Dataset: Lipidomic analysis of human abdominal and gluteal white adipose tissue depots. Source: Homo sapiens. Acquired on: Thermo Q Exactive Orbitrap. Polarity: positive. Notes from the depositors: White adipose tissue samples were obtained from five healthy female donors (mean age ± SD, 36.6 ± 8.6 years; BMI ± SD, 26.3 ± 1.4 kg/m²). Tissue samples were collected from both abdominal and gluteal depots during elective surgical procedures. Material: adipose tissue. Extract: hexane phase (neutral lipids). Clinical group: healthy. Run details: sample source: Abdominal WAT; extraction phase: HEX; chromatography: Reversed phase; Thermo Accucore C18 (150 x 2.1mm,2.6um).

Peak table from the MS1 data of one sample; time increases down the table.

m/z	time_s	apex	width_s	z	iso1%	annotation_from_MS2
835.6794	1091	3.6e6	27	1	54	C52H92O6 [M+Na]+
830.7237	1093	1.5e7	32	1	60	TG 49:4, C52H92O6 [M+NH4]+
925.7252	1093	3.4e6	24	1	60
882.7541	1096	7.8e6	18	1	57	TG 53:6, C56H96O6 [M+NH4]+
866.7793	1096	4.3e6	21	1	51
948.7919	1096	2.2e6	21	-	-
797.6632	1099	3.8e7	16	1	55
813.6377	1099	6.4e6	16	1	55
932.8289	1099	1.6e6	13	1	59
856.7390	1101	1.6e7	18	1	59	TG 51:5, C54H94O6 [M+NH4]+
919.8155	1104	6.1e6	45	-	-
549.4890	1104	3.6e6	13	1	42
818.7237	1107	1.1e9	18	1	56
766.6928	1107	7.9e8	13	1	52	TG 44:1, C47H88O6 [M+NH4]+
823.6783	1107	3.8e7	24	1	61
771.6475	1107	3.2e7	16	1	52	C47H88O6 [M+Na]+
839.6533	1107	6.6e6	24	1	60
787.6227	1107	5.2e6	16	1	53
521.4570	1107	4.9e6	18	1	40	C33H61O4+
836.7322	1107	2.9e6	16	1	78
891.6667	1107	2.8e6	16	-	-
906.8093	1107	2.6e6	13	1	71	C56H108NO7+
519.4410	1107	2.6e6	23	-	-
601.5210	1107	2.0e6	13	1	34	C39H70O5 [M+H-H2O]+
493.4254	1109	4.7e6	21	1	32	C31H57O4+
818.7875	1109	2.0e6	29	-	-
577.5187	1109	1.9e6	13	1	38
819.7913	1109	1.9e6	24	-	-
792.7083	1114	7.3e8	29	1	54	TG 46:2, C49H90O6 [M+NH4]+
495.4416	1114	5.8e6	16	1	27
467.4100	1114	4.0e6	26	1	35
547.4725	1114	2.8e6	29	1	36	C35H63O4+
845.6578	1114	2.2e6	26	-	-
740.6771	1117	3.1e8	16	1	50
745.6321	1117	1.2e7	16	1	50
844.6723	1117	3.1e6	34	1	47
792.7696	1117	2.6e6	31	1	75
575.5046	1117	2.4e6	13	1	35	C37H67O4+
523.4728	1117	2.3e6	16	1	51
761.6041	1117	1.7e6	13	-	-
844.7393	1122	5.8e8	34	1	58	TG 50:4, C53H94O6 [M+NH4]+
896.7703	1125	6.4e8	21	1	63	TG 54:6, C57H98O6 [M+NH4]+
901.7252	1125	2.7e7	18	1	63	C57H98O6 [M+Na]+
849.6945	1125	2.6e7	34	1	56	C53H94NaO6+
865.6675	1125	4.5e6	29	1	63
917.7015	1125	4.4e6	23	1	75
844.8233	1125	3.7e6	31	1	56
969.7156	1125	1.7e6	18	1	66
896.6970	1127	3.4e6	16	-	-
946.7861	1130	1.8e7	18	1	69
756.6998	1130	6.5e6	13	1	14
888.7657	1130	2.9e6	18	1	50	C55H98O7 [M+NH4]+
870.7552	1135	7.1e8	16	1	61	TG 52:5, C55H96O6 [M+NH4]+
875.7098	1135	3.5e7	18	1	63	C55H96O6 [M+Na]+
891.6852	1135	6.3e6	21	1	57
908.7716	1135	3.4e6	31	-	-	TG 55:7, C58H98O6 [M+NH4]+
752.6747	1135	2.5e6	16	1	41	TG 43:1, C46H86O6 [M+NH4]+
943.6996	1135	2.2e6	18	1	73
920.7704	1138	6.3e7	13	1	65
868.7396	1138	2.9e7	13	1	59	TG 52:6, C55H94O6 [M+NH4]+
925.7242	1138	3.0e6	16	1	58
873.6937	1138	1.9e6	13	1	55	C55H94NaO6+
780.7086	1140	1.3e8	18	1	53	TG 45:1, C48H90O6 [M+NH4]+
972.7989	1140	1.8e6	18	1	74	C63H106NO6+
832.7398	1143	1.5e8	18	1	56	TG 49:3, C52H94O6 [M+NH4]+
837.6944	1143	1.1e7	18	1	54
785.6632	1143	9.6e6	16	1	48	C48H90NaO6+
912.7616	1143	1.9e6	18	1	65
853.6684	1143	1.7e6	16	1	63
804.7794	1146	2.0e6	13	1	57
806.7243	1148	1.6e8	29	1	55	TG 47:2, C50H92O6 [M+NH4]+
858.7551	1148	1.5e8	21	1	61	TG 51:4, C54H96O6 [M+NH4]+
884.7703	1148	6.2e7	21	1	62
811.6797	1148	1.2e7	23	1	57	C50H92O6 [M+Na]+
863.7105	1148	1.2e7	16	1	59	C54H96O6 [M+Na]+
889.7263	1148	3.9e6	21	1	67
827.6557	1148	1.9e6	23	1	52
879.6828	1148	1.7e6	16	1	54
754.6928	1151	6.4e7	13	1	53	TG 43:0, C46H88O6 [M+NH4]+
948.8013	1151	3.9e7	16	1	68
759.6485	1151	4.9e6	13	1	52	C46H88NaO6+
953.7558	1151	2.7e6	13	1	60
927.7411	1153	1.1e7	16	1	63
887.7519	1153	2.5e6	10	-	-
921.8306	1153	2.5e6	21	-	-
943.7162	1153	2.3e6	13	1	52
934.7863	1153	2.2e6	18	1	70	TG 57:8, C60H100O6 [M+NH4]+
922.7861	1156	1.8e8	16	1	66	TG 56:7, C59H100O6 [M+NH4]+
910.7860	1156	5.9e6	21	1	70	TG 55:6, C58H100O6 [M+NH4]+
926.7962	1156	2.1e6	21	1	21
974.8179	1156	1.7e6	21	1	68	TG 60:9, C63H104O6 [M+NH4]+
851.7099	1159	3.3e7	29	1	59	C53H96O6 [M+Na]+
867.6833	1159	4.8e6	13	1	57
919.6969	1159	3.3e6	13	1	41
909.7716	1161	2.3e6	47	-	-
825.6945	1164	3.4e7	16	1	59	C51H94O6 [M+Na]+
820.8206	1164	8.3e6	34	1	54
820.8044	1164	5.4e6	34	-	-
841.6678	1164	4.3e6	16	1	54
820.8438	1164	3.0e6	34	-	-
603.5353	1164	2.4e6	13	1	39
945.7131	1164	1.7e6	18	1	52
820.7400	1167	1.4e9	31	1	56	TG 48:2, C51H94O6 [M+NH4]+
521.4572	1167	8.4e6	24	1	36	C33H61O4+
547.4731	1169	4.5e6	34	1	48	C35H63O4+
846.7552	1174	1.6e9	18	1	58	TG 50:3, C53H96O6 [M+NH4]+
898.7856	1174	1.1e9	18	1	63	TG 54:5, C57H100O6 [M+NH4]+
794.7241	1174	8.2e8	16	1	55
903.7410	1174	1.9e7	21	1	62
799.6784	1174	1.4e7	18	1	69
549.4883	1174	7.1e6	18	1	37	C35H65O4+
601.5188	1174	3.9e6	16	1	49	C39H70O5 [M+H-H2O]+
495.4410	1174	3.6e6	29	1	37	C31H60O5 [M+H-H2O]+
577.5202	1174	3.1e6	13	1	36	C37H69O4+
829.7283	1174	2.3e6	18	-	-	C53H97O6+
881.7597	1174	2.1e6	13	-	-
815.6531	1174	1.8e6	16	-	-
573.4884	1177	3.0e6	21	1	34
919.7196	1177	2.4e6	16	-	-
872.7001	1182	6.9e6	26	1	65
575.5034	1182	5.0e6	18	1	40	C37H67O4+
599.5047	1182	2.7e6	24	1	54
872.7709	1185	1.8e9	24	1	60
523.4733	1185	7.9e6	16	1	34	C33H63O4+
855.7411	1185	3.1e6	24	-	-
821.8066	1185	2.3e6	39	-	-
768.7086	1187	3.0e8	16	1	54
872.6824	1187	1.1e7	26	1	60
872.8415	1187	1.0e7	21	1	59
773.6652	1187	7.5e6	16	1	49
872.9353	1187	1.8e6	24	-	-
877.7256	1190	3.7e7	26	1	67	C55H98O6 [M+Na]+
872.6570	1190	3.4e6	26	1	62
893.7017	1193	5.0e6	26	1	67
806.7215	1193	3.4e6	21	1	55	TG 47:2, C50H92O6 [M+NH4]+
945.7094	1193	2.4e6	24	-	-
922.7858	1195	9.3e7	13	1	66
927.7397	1195	2.8e6	13	1	67
834.7558	1201	4.3e8	26	1	57	TG 49:2, C52H96O6 [M+NH4]+
886.7859	1201	2.1e8	23	1	64	TG 53:4, C56H100O6 [M+NH4]+
782.7243	1201	6.2e7	16	1	53	TG 45:0, C48H92O6 [M+NH4]+
839.7103	1201	1.3e7	26	1	57
891.7407	1201	6.6e6	23	1	62
835.6767	1201	1.6e6	18	-	-
898.7120	1201	1.6e6	10	-	-
855.6866	1201	1.6e6	24	1	49	C52H96KO6+
780.7077	1203	4.0e6	13	1	61	TG 45:1, C48H90O6 [M+NH4]+
896.7702	1206	3.3e7	13	1	64	TG 54:6, C57H98O6 [M+NH4]+
860.7710	1208	6.5e8	16	1	61	TG 51:3, C54H98O6 [M+NH4]+
808.7400	1208	4.1e8	13	1	57
950.8170	1208	6.7e7	21	1	62	TG 58:7, C61H104O6 [M+NH4]+
912.8016	1208	2.5e7	18	1	62	TG 55:5, C58H102O6 [M+NH4]+
865.7257	1208	2.3e7	16	1	57	C54H98O6 [M+Na]+
813.6948	1208	1.6e7	13	1	54
976.8312	1208	3.4e6	21	1	77	TG 60:8, C63H106O6 [M+NH4]+
881.6982	1208	3.3e6	16	1	59	C54H98KO6+
936.8033	1208	2.9e6	29	1	71	TG 57:7, C60H102O6 [M+NH4]+
955.7723	1208	2.6e6	18	1	60	C61H104NaO6+
563.5039	1208	1.8e6	18	1	46
933.7140	1208	1.7e6	16	1	59
391.2848	1211	2.0e6	39	1	35
924.8787	1211	1.9e6	13	-	-
924.8017	1214	4.0e8	16	1	66	TG 56:6, C59H102O6 [M+NH4]+
929.7564	1214	1.7e7	13	1	62	C59H102NaO6+
945.7329	1214	2.4e6	10	1	60
787.6801	1216	2.5e6	10	1	63	C48H92NaO6+
782.7243	1219	8.3e7	13	1	50	TG 45:0, C48H92O6 [M+NH4]+
895.7158	1219	3.8e6	13	1	60
938.8157	1219	3.2e6	24	1	61	C60H108NO6+
947.7307	1219	3.1e6	10	1	49
879.7413	1221	4.1e7	13	1	54
875.6752	1221	2.3e6	10	-	-
905.7553	1227	2.5e7	16	1	59
900.7290	1227	1.4e7	13	-	-
900.6821	1227	5.4e6	13	-	-
603.5355	1227	5.3e6	16	1	43	C39H72O5 [M+H-H2O]+
921.7253	1227	2.8e6	16	1	69
883.7747	1227	2.7e6	10	-	-
900.8017	1229	2.1e9	13	1	63
848.7717	1229	1.8e9	13	1	59	TG 50:2, C53H98O6 [M+NH4]+
853.7265	1229	1.8e7	16	1	63	C53H98O6 [M+Na]+
831.7414	1229	2.3e6	13	-	-	C53H99O6+
850.6930	1229	2.2e6	10	-	-
848.8570	1232	1.1e7	13	1	60
549.4886	1232	1.0e7	29	1	37	C35H65O4+
848.8392	1232	7.0e6	18	-	-
848.8803	1232	3.7e6	16	-	-
601.5199	1237	7.0e6	29	1	40	C39H69O4+
857.7610	1237	3.8e6	24	-	-
874.7866	1240	2.6e9	21	1	61
577.5199	1242	8.5e6	24	1	40
822.8368	1242	6.6e6	21	1	55
822.8205	1242	4.4e6	21	1	59
822.8598	1242	2.3e6	21	1	47
822.7558	1245	1.1e9	21	1	57	TG 48:1, C51H96O6 [M+NH4]+
879.7408	1245	2.3e7	34	1	52	C55H100O6 [M+Na]+
827.7102	1245	1.5e7	26	1	44	C51H96O6 [M+Na]+
575.5042	1250	9.2e6	45	1	35	C37H67O4+
849.6894	1250	5.6e6	16	1	26
848.7037	1250	5.4e6	16	1	70
